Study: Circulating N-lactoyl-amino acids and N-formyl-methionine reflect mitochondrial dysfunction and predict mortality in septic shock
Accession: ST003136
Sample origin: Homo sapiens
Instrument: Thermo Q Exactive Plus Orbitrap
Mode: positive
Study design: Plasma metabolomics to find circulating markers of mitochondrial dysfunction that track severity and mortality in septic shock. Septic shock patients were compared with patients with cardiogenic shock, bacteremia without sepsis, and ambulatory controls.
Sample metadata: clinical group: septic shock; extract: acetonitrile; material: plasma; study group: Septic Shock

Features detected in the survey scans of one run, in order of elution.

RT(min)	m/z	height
4.30	835.914	6.2e5
4.30	212.103	3.6e5
4.30	132.066	2.5e5
4.30	230.139	1.1e5
4.30	137.082	6.5e4
4.30	558.881	6.2e4
4.30	174.149	5.4e4
4.30	376.198	4.7e4
4.30	286.061	4.3e4
4.30	190.155	4.3e4
4.32	576.106	3.4e5
4.32	582.127	1.5e5
4.32	183.076	1.4e5
4.32	295.152	1.1e5
4.32	192.102	9.4e4
4.32	223.108	9.4e4
4.32	174.112	8.2e4
4.32	277.105	7.7e4
4.32	255.123	5.6e4
4.32	822.919	5.6e4
4.34	242.068	5.2e5
4.34	396.043	2.8e5
4.34	519.088	2.7e5
4.34	629.497	2.5e5
4.34	245.077	2.3e5
4.34	270.155	1.5e5
4.34	253.128	1.4e5
4.34	263.139	1.1e5
4.34	139.988	7.2e4
4.34	209.056	6.6e4
4.34	598.088	5.6e4
4.34	324.058	5.2e4
4.34	539.185	5.0e4
4.34	422.195	4.4e4
4.36	199.001	8.8e5
4.36	267.059	8.7e5
4.36	142.086	7.2e5
4.36	191.114	4.9e5
4.36	155.043	3.5e5
4.36	400.269	1.2e5
4.36	111.053	1.1e5
4.36	374.035	9.9e4
4.36	618.385	9.7e4
4.36	134.118	9.0e4
4.36	171.017	8.4e4
4.36	606.348	7.3e4
4.36	89.071	6.9e4
4.36	116.034	4.2e4
4.38	246.108	8.2e5
4.38	80.050	4.1e5
4.38	209.102	2.0e5
4.38	258.074	1.5e5
4.38	632.400	1.4e5
4.38	159.113	1.3e5
4.38	615.374	8.3e4
4.38	386.124	6.8e4
4.38	159.970	6.8e4
4.38	403.321	6.7e4
4.38	385.310	6.0e4
4.38	202.994	5.1e4
4.38	289.041	5.0e4
4.40	160.097	4.9e5
4.40	277.097	2.5e5
4.40	857.802	1.7e5
4.40	279.134	1.6e5
4.40	344.158	1.4e5
4.40	268.090	1.3e5
4.40	293.136	8.6e4
4.40	637.355	7.7e4
4.40	601.265	6.7e4
4.40	283.033	6.0e4
4.40	772.448	5.1e4
4.40	175.985	4.4e4
4.42	583.255	3.4e5
4.42	182.082	2.5e5
4.42	164.071	2.1e5
4.42	322.176	1.3e5
4.42	274.165	1.3e5
4.42	86.101	1.2e5
4.42	594.246	8.2e4
4.42	268.062	7.7e4
4.42	228.995	6.5e4
4.44	176.066	8.6e5
4.44	337.176	8.1e5
4.44	80.050	5.6e5
4.44	906.940	5.5e5
4.44	86.099	5.1e5
4.44	759.287	4.8e5
4.44	133.099	4.7e5
4.44	319.165	3.2e5
4.44	199.063	2.1e5
4.44	928.922	2.1e5
4.44	221.045	2.0e5
4.44	171.113	1.3e5
4.44	86.100	1.3e5
4.44	483.260	1.2e5
4.44	275.124	1.1e5
4.44	82.065	9.8e4
4.44	99.067	9.8e4
4.44	348.238	9.5e4
